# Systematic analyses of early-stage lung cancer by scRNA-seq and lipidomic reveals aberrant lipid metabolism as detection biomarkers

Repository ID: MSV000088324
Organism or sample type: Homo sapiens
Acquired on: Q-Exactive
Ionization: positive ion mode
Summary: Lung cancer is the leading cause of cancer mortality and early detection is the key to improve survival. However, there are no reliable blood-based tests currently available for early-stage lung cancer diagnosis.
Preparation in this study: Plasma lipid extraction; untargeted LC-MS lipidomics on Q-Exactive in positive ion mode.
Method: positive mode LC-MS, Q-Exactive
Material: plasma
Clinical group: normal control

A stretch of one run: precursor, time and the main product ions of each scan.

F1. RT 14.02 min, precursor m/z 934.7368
strong (>30%): 184.0738
medium (5-30%): 86.0972 876.6854 125.0003 917.5846 877.6910
weak (<5%): 104.1078 91.9297 185.0770 71.0738 916.6324 98.9846

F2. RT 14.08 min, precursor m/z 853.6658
strong (>30%): 184.0739
medium (5-30%): 86.0972 125.0003 185.0776
weak (<5%): 853.6768 60.0817 104.1076 98.9847 91.9306 367.3369

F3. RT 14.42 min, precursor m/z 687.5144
strong (>30%): 619.5285
medium (5-30%): 620.5318 90.9774
weak (<5%): 91.0582 88.1128 73.0476 95.0862 320.2589 81.0705 59.0611 67.0549 69.0706 555.6184 71.0863 57.0708 68.9485

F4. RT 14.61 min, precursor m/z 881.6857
strong (>30%): 184.0738
medium (5-30%): 86.0972 125.0002 185.0773
weak (<5%): 88.1127 367.3354 104.1078 95.0863 81.0707 71.0736 385.3471 399.3624 373.2360 186.0785 159.1169 105.0704 87.1005

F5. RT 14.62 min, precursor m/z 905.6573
strong (>30%): 184.0736 837.6833 86.0971 654.6160
medium (5-30%): 838.6847 146.9820 778.6111 125.0002 655.6196 185.0777
weak (<5%): 81.0707 293.2115 67.0551 71.0739 779.6109 95.0862 93.0706 88.1129 104.1078 69.0708 109.1020 102.1284 79.0550 83.0865 93.0771 71.0864 107.0859 577.5188 575.5078 614.6227 429.0906

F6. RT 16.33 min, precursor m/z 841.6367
strong (>30%): 59.0613
medium (5-30%): 184.0738
weak (<5%): 81.0708 95.0862 367.3370 159.1176 91.9294 69.0706 83.0861 71.0862 86.0970 403.3121 262.2529 109.1016 277.2171 264.2689 97.1019

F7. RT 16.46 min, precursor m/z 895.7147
strong (>30%): 895.7164
medium (5-30%): 88.1128
weak (<5%): 89.1160 91.9340 91.9278 81.0705 827.7128 95.0860 483.2306 184.0732 466.4099 67.0551 71.0863 334.6739 170.1873 89.1103 160.8443 257.8385 69.0706

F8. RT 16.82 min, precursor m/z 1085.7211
strong (>30%): 90.9774 226.9518 158.9644
medium (5-30%): 881.7507
weak (<5%): 91.9338 184.0995 731.6533 774.5422 644.9146 112.8851 190.9512 200.0250 224.0704 89.0624

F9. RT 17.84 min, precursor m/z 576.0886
strong (>30%): 576.0873
medium (5-30%): 91.9286
weak (<5%): 73.0291 59.0612 102.1282 64.0102 88.1127 120.9109 230.9405 342.7302 119.1331 434.1994 177.0384 296.2550 86.9442 74.0416 87.9845
